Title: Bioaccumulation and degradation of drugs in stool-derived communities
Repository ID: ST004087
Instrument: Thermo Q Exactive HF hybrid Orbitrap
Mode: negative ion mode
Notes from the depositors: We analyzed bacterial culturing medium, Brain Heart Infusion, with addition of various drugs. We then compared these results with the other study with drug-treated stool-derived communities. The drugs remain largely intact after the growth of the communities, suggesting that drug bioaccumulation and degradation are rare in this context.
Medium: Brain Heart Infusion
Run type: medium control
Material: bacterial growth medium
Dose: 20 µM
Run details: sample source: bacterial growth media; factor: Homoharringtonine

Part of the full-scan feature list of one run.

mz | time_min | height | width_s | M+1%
543.169 | 2.55 | 1.5e5 | 3 | -
133.923 | 2.55 | 1.4e5 | 5 | -
331.998 | 2.55 | 1.4e6 | 3 | 9
399.985 | 2.55 | 1.2e6 | 3 | 10
112.962 | 2.55 | 1.2e6 | 4 | -
535.960 | 2.55 | 5.1e5 | 2 | -
603.948 | 2.55 | 3.9e5 | 2 | -
201.981 | 2.55 | 3.1e5 | 2 | -
316.188 | 2.55 | 2.9e5 | 4 | -
671.936 | 2.55 | 2.7e5 | 2 | -
314.172 | 2.55 | 2.0e5 | 5 | -
360.128 | 2.55 | 1.7e5 | 4 | -
574.225 | 2.55 | 1.7e5 | 2 | -
495.190 | 2.55 | 1.7e5 | 3 | -
807.912 | 2.55 | 1.5e5 | 2 | -
227.077 | 2.56 | 1.1e6 | 3 | -
467.973 | 2.56 | 7.5e5 | 2 | 11
128.959 | 2.56 | 3.6e5 | 6 | -
338.134 | 2.56 | 2.2e5 | 2 | -
506.237 | 2.57 | 1.2e6 | 3 | 24
356.146 | 2.57 | 7.3e5 | 3 | -
499.205 | 2.57 | 6.0e5 | 2 | 25
285.107 | 2.57 | 5.6e5 | 4 | -
223.083 | 2.57 | 4.0e5 | 5 | -
242.078 | 2.57 | 3.9e5 | 3 | -
483.022 | 2.57 | 3.7e5 | 2 | -
358.199 | 2.57 | 3.3e5 | 3 | -
569.258 | 2.57 | 3.1e5 | 2 | -
305.018 | 2.57 | 3.0e5 | 3 | -
551.010 | 2.57 | 2.8e5 | 2 | -
171.041 | 2.57 | 2.8e5 | 2 | -
443.179 | 2.57 | 2.7e5 | 5 | -
125.024 | 2.57 | 2.5e5 | 3 | -
256.094 | 2.57 | 2.1e5 | 1 | -
342.131 | 2.57 | 1.8e5 | 1 | -
299.098 | 2.57 | 1.3e6 | 2 | -
219.081 | 2.57 | 1.3e6 | 3 | -
131.034 | 2.57 | 1.1e6 | 3 | -
381.188 | 2.57 | 1.1e6 | 2 | -
411.199 | 2.57 | 9.7e5 | 2 | -
124.007 | 2.57 | 9.6e5 | 2 | -
284.162 | 2.57 | 8.6e5 | 3 | 17
602.284 | 2.57 | 8.1e5 | 2 | 35
347.047 | 2.57 | 8.0e5 | 2 | -
371.266 | 2.57 | 6.9e5 | 2 | -
129.032 | 2.57 | 6.4e5 | 2 | -
170.045 | 2.57 | 5.7e5 | 2 | -
415.035 | 2.57 | 4.8e5 | 2 | -
369.214 | 2.57 | 4.6e5 | 2 | -
114.055 | 2.57 | 4.2e5 | 5 | -
399.144 | 2.57 | 4.0e5 | 2 | -
201.051 | 2.57 | 3.7e5 | 3 | -
272.162 | 2.57 | 3.3e5 | 4 | -
95.013 | 2.57 | 3.0e5 | 4 | -
127.628 | 2.57 | 2.7e5 | 2 | -
340.125 | 2.57 | 2.7e5 | 2 | -
341.183 | 2.57 | 2.5e5 | 5 | -
128.443 | 2.57 | 2.4e5 | 2 | -
262.093 | 2.57 | 2.3e5 | 2 | -
626.317 | 2.57 | 2.2e5 | 2 | -
326.109 | 2.57 | 2.2e5 | 2 | -
349.125 | 2.57 | 2.1e5 | 4 | -
180.066 | 2.57 | 2.0e5 | 9 | -
167.020 | 2.57 | 1.8e5 | 2 | -
77.024 | 2.58 | 9.6e5 | 2 | -
77.026 | 2.58 | 9.1e5 | 2 | -
338.109 | 2.58 | 8.3e5 | 2 | -
132.029 | 2.58 | 4.7e5 | 3 | -
329.109 | 2.58 | 4.3e5 | 2 | -
173.056 | 2.58 | 4.3e5 | 3 | -
432.163 | 2.58 | 3.4e5 | 2 | -
416.131 | 2.58 | 2.5e5 | 3 | -
284.045 | 2.58 | 2.4e5 | 2 | -
409.147 | 2.58 | 1.8e5 | 2 | -
278.115 | 2.58 | 1.7e5 | 2 | -
137.024 | 2.58 | 1.5e5 | 2 | -
346.162 | 2.59 | 8.9e5 | 2 | -
144.030 | 2.59 | 8.8e5 | 2 | -
216.051 | 2.59 | 8.0e5 | 2 | -
278.981 | 2.59 | 7.5e5 | 2 | -
188.056 | 2.59 | 7.5e5 | 2 | -
431.167 | 2.59 | 5.8e5 | 2 | -
193.072 | 2.59 | 5.1e5 | 3 | -
325.065 | 2.59 | 3.8e5 | 2 | -
352.151 | 2.59 | 3.7e5 | 3 | -
202.108 | 2.59 | 3.3e5 | 4 | -
368.120 | 2.59 | 3.2e5 | 2 | -
324.094 | 2.59 | 3.2e5 | 2 | -
327.131 | 2.59 | 3.1e5 | 3 | -
218.067 | 2.59 | 2.6e5 | 2 | -
371.194 | 2.59 | 2.4e5 | 6 | -
415.220 | 2.59 | 2.4e5 | 4 | -
424.032 | 2.59 | 1.9e5 | 3 | -
114.933 | 2.59 | 1.9e5 | 4 | -
99.008 | 2.59 | 1.5e5 | 6 | -
420.199 | 2.59 | 1.4e5 | 3 | -
187.941 | 2.60 | 1.4e6 | 3 | -
205.065 | 2.60 | 1.4e6 | 2 | 10
354.131 | 2.60 | 1.2e6 | 2 | -
87.008 | 2.60 | 1.1e6 | 5 | -
279.099 | 2.60 | 1.0e6 | 2 | -
387.061 | 2.60 | 9.7e5 | 2 | -
332.183 | 2.60 | 9.0e5 | 2 | -
115.003 | 2.60 | 8.7e5 | 2 | -
173.926 | 2.60 | 8.3e5 | 6 | -
583.310 | 2.60 | 8.0e5 | 3 | 32
204.051 | 2.60 | 5.8e5 | 3 | -
242.052 | 2.60 | 5.1e5 | 2 | -
61.987 | 2.60 | 5.1e5 | 2 | -
439.220 | 2.60 | 4.8e5 | 2 | -
117.928 | 2.60 | 4.6e5 | 2 | -
132.066 | 2.60 | 4.5e5 | 2 | -
470.190 | 2.60 | 4.2e5 | 2 | -
176.056 | 2.60 | 4.2e5 | 3 | -
393.189 | 2.60 | 4.2e5 | 2 | -
317.045 | 2.60 | 4.2e5 | 1 | -
264.110 | 2.60 | 4.1e5 | 3 | -
246.062 | 2.60 | 4.1e5 | 2 | -
129.936 | 2.60 | 3.7e5 | 2 | -
343.198 | 2.60 | 3.5e5 | 4 | -
328.152 | 2.60 | 3.4e5 | 2 | -
229.937 | 2.60 | 3.2e5 | 3 | -
317.099 | 2.60 | 3.1e5 | 2 | -
239.067 | 2.60 | 3.1e5 | 2 | -
320.129 | 2.60 | 2.8e5 | 1 | -
142.050 | 2.60 | 2.2e5 | 4 | -
400.220 | 2.60 | 2.2e5 | 5 | -
523.217 | 2.60 | 2.1e5 | 2 | -
126.019 | 2.60 | 1.8e5 | 2 | -
72.992 | 2.60 | 1.6e5 | 3 | -
247.093 | 2.60 | 1.5e5 | 3 | -
233.936 | 2.60 | 1.5e5 | 4 | -
666.348 | 2.60 | 1.2e6 | 2 | 41
302.172 | 2.60 | 1.2e6 | 3 | 15
275.089 | 2.60 | 1.2e6 | 2 | -
292.131 | 2.60 | 8.1e5 | 2 | -
315.093 | 2.60 | 7.4e5 | 1 | -
228.062 | 2.60 | 6.8e5 | 2 | -
774.333 | 2.60 | 5.6e5 | 2 | -
704.309 | 2.60 | 5.5e5 | 3 | -
435.201 | 2.60 | 5.4e5 | 2 | -
335.146 | 2.60 | 4.5e5 | 2 | -
445.230 | 2.60 | 3.7e5 | 2 | -
314.100 | 2.60 | 2.8e5 | 2 | -
260.078 | 2.60 | 2.4e5 | 2 | -
220.083 | 2.60 | 2.1e5 | 5 | -
376.155 | 2.60 | 1.7e5 | 2 | -
304.104 | 2.60 | 1.5e5 | 3 | -
413.204 | 2.60 | 1.5e5 | 5 | -
364.151 | 2.60 | 1.5e5 | 3 | -
427.220 | 2.60 | 1.4e5 | 2 | -
640.332 | 2.61 | 1.0e6 | 2 | -
205.035 | 2.61 | 9.5e5 | 3 | -
286.104 | 2.61 | 5.2e5 | 3 | -
241.080 | 2.61 | 4.4e5 | 2 | -
129.102 | 2.61 | 3.3e5 | 4 | -
473.153 | 2.61 | 3.2e5 | 2 | -
147.040 | 2.61 | 3.1e5 | 2 | -
333.973 | 2.61 | 3.0e5 | 2 | -
273.018 | 2.61 | 2.0e5 | 2 | -
469.206 | 2.61 | 1.6e5 | 2 | -
261.073 | 2.62 | 8.1e5 | 2 | -
576.235 | 2.62 | 7.7e5 | 2 | -
159.040 | 2.62 | 5.4e5 | 2 | -
314.993 | 2.62 | 4.6e5 | 2 | -
104.034 | 2.62 | 4.0e5 | 3 | -
233.078 | 2.62 | 3.9e5 | 2 | -
349.162 | 2.62 | 3.6e5 | 10 | -
153.066 | 2.62 | 3.4e5 | 2 | -
60.766 | 2.62 | 3.2e5 | 2 | -
64.783 | 2.62 | 3.1e5 | 3 | -
283.055 | 2.62 | 3.0e5 | 2 | -
289.141 | 2.62 | 2.8e5 | 8 | -
373.123 | 2.62 | 2.7e5 | 3 | -
60.765 | 2.62 | 2.5e5 | 2 | -
347.194 | 2.62 | 2.5e5 | 2 | -
399.273 | 2.62 | 2.3e5 | 3 | -
141.066 | 2.62 | 2.2e5 | 2 | -
260.127 | 2.62 | 2.2e5 | 3 | -
244.059 | 2.62 | 2.0e5 | 2 | -
385.257 | 2.62 | 1.8e5 | 2 | -
574.256 | 2.62 | 1.7e5 | 2 | -
124.040 | 2.62 | 1.5e5 | 3 | -
174.090 | 2.62 | 1.3e5 | 2 | -
475.205 | 2.62 | 1.3e6 | 2 | 23
351.105 | 2.62 | 8.4e5 | 2 | -
185.056 | 2.62 | 6.9e5 | 2 | -
459.138 | 2.62 | 6.1e5 | 2 | -
433.194 | 2.62 | 5.8e5 | 2 | -
329.060 | 2.62 | 5.5e5 | 2 | -
503.200 | 2.62 | 3.0e5 | 2 | -
407.167 | 2.62 | 3.0e5 | 3 | -
245.078 | 2.62 | 2.7e5 | 5 | -
64.782 | 2.62 | 2.6e5 | 3 | -
327.118 | 2.62 | 2.5e5 | 3 | -
376.136 | 2.62 | 2.5e5 | 3 | -
395.167 | 2.62 | 2.4e5 | 5 | -
274.130 | 2.62 | 2.1e5 | 2 | -
461.190 | 2.62 | 1.6e5 | 2 | -
241.119 | 2.62 | 1.6e5 | 2 | -
312.120 | 2.62 | 1.5e5 | 2 | -
854.428 | 2.63 | 4.0e5 | 2 | 64
406.183 | 2.63 | 2.6e5 | 3 | -
301.131 | 2.63 | 1.9e5 | 2 | -
146.938 | 2.63 | 1.4e5 | 4 | -
402.150 | 2.63 | 1.3e5 | 3 | -
165.074 | 2.63 | 1.3e5 | 3 | -
435.246 | 2.64 | 5.1e5 | 2 | -
275.071 | 2.64 | 4.7e5 | 2 | -
576.271 | 2.64 | 3.3e5 | 2 | -
217.061 | 2.64 | 2.6e5 | 6 | -
331.113 | 2.64 | 6.8e5 | 3 | -
395.131 | 2.64 | 6.4e5 | 4 | -
242.126 | 2.64 | 3.8e5 | 2 | -
439.194 | 2.64 | 3.2e5 | 2 | -
353.049 | 2.64 | 2.2e5 | 2 | -
365.157 | 2.64 | 1.8e5 | 3 | -
436.158 | 2.65 | 9.4e5 | 2 | -
355.199 | 2.65 | 6.9e5 | 2 | -
171.040 | 2.65 | 3.3e5 | 2 | -
202.072 | 2.65 | 2.6e5 | 2 | -
468.221 | 2.65 | 2.0e5 | 2 | -
229.047 | 2.66 | 1.1e6 | 3 | -
315.093 | 2.66 | 9.7e5 | 2 | -
85.028 | 2.66 | 9.4e5 | 2 | -
438.210 | 2.66 | 8.7e5 | 2 | -
156.066 | 2.66 | 8.7e5 | 2 | -
354.141 | 2.66 | 7.0e5 | 2 | -
130.061 | 2.66 | 6.0e5 | 2 | -
443.215 | 2.66 | 2.8e5 | 6 | -
545.237 | 2.66 | 2.5e5 | 1 | -
473.225 | 2.66 | 2.1e5 | 4 | -
218.116 | 2.66 | 2.0e5 | 2 | -
327.168 | 2.66 | 1.9e5 | 6 | -
510.231 | 2.66 | 1.8e5 | 2 | -
247.044 | 2.66 | 1.8e5 | 2 | -
429.162 | 2.66 | 1.4e5 | 8 | -
316.115 | 2.66 | 1.1e6 | 2 | -
227.104 | 2.66 | 1.0e6 | 3 | -
348.124 | 2.66 | 1.0e6 | 3 | 24
278.981 | 2.66 | 9.9e5 | 3 | -
281.114 | 2.66 | 9.7e5 | 3 | -
330.077 | 2.66 | 7.7e5 | 3 | -
626.298 | 2.66 | 7.7e5 | 2 | 50
410.131 | 2.66 | 7.6e5 | 2 | -
131.034 | 2.66 | 6.9e5 | 3 | -
262.087 | 2.66 | 6.8e5 | 3 | -
190.279 | 2.66 | 6.6e5 | 3 | -
191.764 | 2.66 | 6.3e5 | 3 | -
329.183 | 2.66 | 6.1e5 | 3 | -
179.731 | 2.66 | 5.9e5 | 2 | -
178.384 | 2.66 | 5.6e5 | 2 | -
383.167 | 2.66 | 4.9e5 | 2 | -
458.189 | 2.66 | 4.7e5 | 3 | -
454.205 | 2.66 | 4.3e5 | 2 | -
417.199 | 2.66 | 3.5e5 | 8 | -
89.780 | 2.66 | 3.5e5 | 2 | -
243.018 | 2.66 | 3.2e5 | 3 | -
440.081 | 2.66 | 3.1e5 | 2 | -
529.263 | 2.66 | 2.3e5 | 4 | -
218.103 | 2.66 | 2.0e5 | 2 | -
276.073 | 2.66 | 1.8e5 | 6 | -
490.166 | 2.66 | 1.6e5 | 3 | -
230.067 | 2.67 | 1.3e6 | 2 | -
279.099 | 2.67 | 1.1e6 | 3 | -
278.125 | 2.67 | 1.0e6 | 4 | 15
525.232 | 2.67 | 9.3e5 | 2 | -
129.018 | 2.67 | 8.9e5 | 5 | -
188.093 | 2.67 | 8.7e5 | 6 | -
470.152 | 2.67 | 8.2e5 | 2 | -
196.073 | 2.67 | 7.4e5 | 2 | -
284.136 | 2.67 | 6.7e5 | 2 | -
265.094 | 2.67 | 6.2e5 | 2 | -
130.050 | 2.67 | 6.0e5 | 3 | -
522.231 | 2.67 | 5.3e5 | 2 | -
357.251 | 2.67 | 4.9e5 | 3 | -
424.032 | 2.67 | 4.8e5 | 2 | -
498.232 | 2.67 | 4.7e5 | 3 | -
314.100 | 2.67 | 4.2e5 | 3 | -
338.136 | 2.67 | 4.1e5 | 3 | -
399.188 | 2.67 | 4.1e5 | 3 | -
131.045 | 2.67 | 3.7e5 | 2 | -
431.215 | 2.67 | 3.6e5 | 3 | -
192.072 | 2.67 | 3.5e5 | 6 | -
298.070 | 2.67 | 3.1e5 | 2 | -
401.204 | 2.67 | 2.5e5 | 8 | -
206.056 | 2.67 | 2.3e5 | 3 | -
154.998 | 2.67 | 2.0e5 | 5 | -
207.051 | 2.67 | 1.8e5 | 3 | -
345.104 | 2.68 | 1.4e6 | 2 | -
504.147 | 2.68 | 1.2e6 | 2 | -
424.194 | 2.68 | 1.0e6 | 3 | 25
226.039 | 2.68 | 9.2e5 | 4 | -
560.240 | 2.68 | 8.5e5 | 2 | -
209.066 | 2.68 | 7.7e5 | 4 | -
155.046 | 2.68 | 6.2e5 | 2 | -
446.142 | 2.68 | 6.0e5 | 2 | -
371.266 | 2.68 | 4.1e5 | 4 | -
283.153 | 2.68 | 3.7e5 | 2 | -
272.089 | 2.68 | 2.8e5 | 3 | -
272.078 | 2.68 | 2.5e5 | 3 | -
573.269 | 2.68 | 2.4e5 | 4 | -
234.062 | 2.68 | 2.0e5 | 3 | -
306.113 | 2.68 | 1.7e5 | 4 | -
128.071 | 2.68 | 1.6e5 | 8 | -
421.183 | 2.69 | 1.3e6 | 3 | -
263.071 | 2.69 | 9.4e5 | 2 | -
544.263 | 2.69 | 7.9e5 | 2 | -
358.125 | 2.69 | 7.2e5 | 5 | -
269.137 | 2.69 | 2.8e5 | 2 | -
61.033 | 2.69 | 2.0e5 | 3 | -
380.146 | 2.69 | 1.9e5 | 5 | -
315.168 | 2.69 | 1.2e6 | 5 | -
435.189 | 2.69 | 1.2e6 | 3 | 27
526.216 | 2.69 | 1.1e6 | 2 | 27
495.258 | 2.69 | 3.0e5 | 3 | -
574.273 | 2.69 | 2.6e5 | 3 | -
458.226 | 2.69 | 2.5e5 | 6 | -
101.933 | 2.69 | 1.8e5 | 4 | -
146.045 | 2.69 | 1.6e5 | 2 | -
484.242 | 2.70 | 1.3e6 | 2 | 19
753.380 | 2.70 | 7.9e5 | 3 | 37
186.038 | 2.70 | 5.4e5 | 3 | -
663.301 | 2.70 | 3.6e5 | 2 | -
292.140 | 2.70 | 3.3e5 | 4 | -
202.997 | 2.70 | 2.9e5 | 5 | -
191.975 | 2.70 | 2.3e5 | 2 | -
217.976 | 2.70 | 1.9e5 | 2 | -
359.108 | 2.70 | 1.8e5 | 3 | -
246.111 | 2.70 | 1.7e5 | 2 | -
300.084 | 2.70 | 1.6e5 | 3 | -
309.109 | 2.71 | 1.4e6 | 2 | -
170.990 | 2.71 | 1.4e6 | 2 | -
256.130 | 2.71 | 1.3e6 | 2 | -
628.311 | 2.71 | 1.2e6 | 2 | 33
360.178 | 2.71 | 9.9e5 | 7 | -
267.099 | 2.71 | 9.4e5 | 4 | 17
72.008 | 2.71 | 8.6e5 | 2 | -
171.077 | 2.71 | 7.9e5 | 3 | -
298.114 | 2.71 | 7.9e5 | 3 | -
331.162 | 2.71 | 6.7e5 | 5 | 14
379.173 | 2.71 | 6.3e5 | 3 | -
259.091 | 2.71 | 5.7e5 | 2 | -
375.189 | 2.71 | 4.2e5 | 5 | -
317.136 | 2.71 | 3.8e5 | 2 | -
210.992 | 2.71 | 3.1e5 | 3 | -
201.124 | 2.71 | 2.8e5 | 2 | -
389.205 | 2.71 | 2.7e5 | 5 | -
313.152 | 2.71 | 2.7e5 | 2 | -
201.099 | 2.71 | 2.7e5 | 3 | -
459.210 | 2.71 | 2.5e5 | 5 | -
61.278 | 2.71 | 2.5e5 | 2 | -
61.279 | 2.71 | 2.4e5 | 4 | -
206.067 | 2.71 | 2.2e5 | 2 | -
124.040 | 2.71 | 1.8e5 | 8 | -
351.087 | 2.71 | 1.5e5 | 3 | -
290.098 | 2.71 | 1.4e5 | 2 | -
94.980 | 2.71 | 1.4e6 | 2 | -
369.043 | 2.71 | 1.2e6 | 2 | -
295.094 | 2.71 | 1.0e6 | 2 | -
476.152 | 2.71 | 7.3e5 | 4 | 26
182.057 | 2.71 | 7.1e5 | 2 | -
119.047 | 2.71 | 4.3e5 | 2 | -
140.966 | 2.71 | 3.9e5 | 2 | -
266.078 | 2.71 | 3.7e5 | 1 | -
294.110 | 2.71 | 3.2e5 | 2 | -
359.194 | 2.71 | 2.7e5 | 11 | -
115.087 | 2.71 | 2.5e5 | 2 | -
372.105 | 2.71 | 2.0e5 | 2 | -
275.145 | 2.71 | 1.6e5 | 2 | -
415.147 | 2.71 | 1.5e5 | 3 | -
111.030 | 2.71 | 1.5e5 | 4 | -
204.051 | 2.71 | 1.5e5 | 4 | -
613.267 | 2.72 | 1.4e6 | 2 | 38
173.926 | 2.72 | 3.1e5 | 7 | -
470.190 | 2.72 | 2.5e5 | 3 | -
335.146 | 2.72 | 1.8e5 | 2 | -
341.183 | 2.72 | 1.4e5 | 3 | -
489.203 | 2.73 | 1.2e6 | 2 | -
811.422 | 2.73 | 9.4e5 | 2 | 39
288.120 | 2.73 | 6.0e5 | 2 | -
569.294 | 2.73 | 4.6e5 | 3 | -
607.214 | 2.73 | 4.3e5 | 3 | -
263.107 | 2.73 | 4.1e5 | 2 | -
357.178 | 2.73 | 2.6e5 | 2 | -
470.226 | 2.73 | 1.6e5 | 4 | -
420.199 | 2.73 | 1.6e5 | 3 | -
422.178 | 2.73 | 5.8e5 | 2 | -
163.024 | 2.73 | 5.3e5 | 3 | -
385.137 | 2.73 | 5.0e5 | 3 | -
866.392 | 2.73 | 3.4e5 | 2 | -
456.210 | 2.73 | 3.4e5 | 3 | -
336.121 | 2.73 | 3.1e5 | 4 | -
514.252 | 2.73 | 2.6e5 | 2 | -
660.312 | 2.73 | 2.5e5 | 3 | -
321.049 | 2.73 | 2.4e5 | 5 | -
330.094 | 2.73 | 2.1e5 | 2 | -
513.268 | 2.73 | 1.7e5 | 6 | -
245.078 | 2.73 | 1.5e5 | 2 | -
526.252 | 2.73 | 1.5e5 | 3 | -
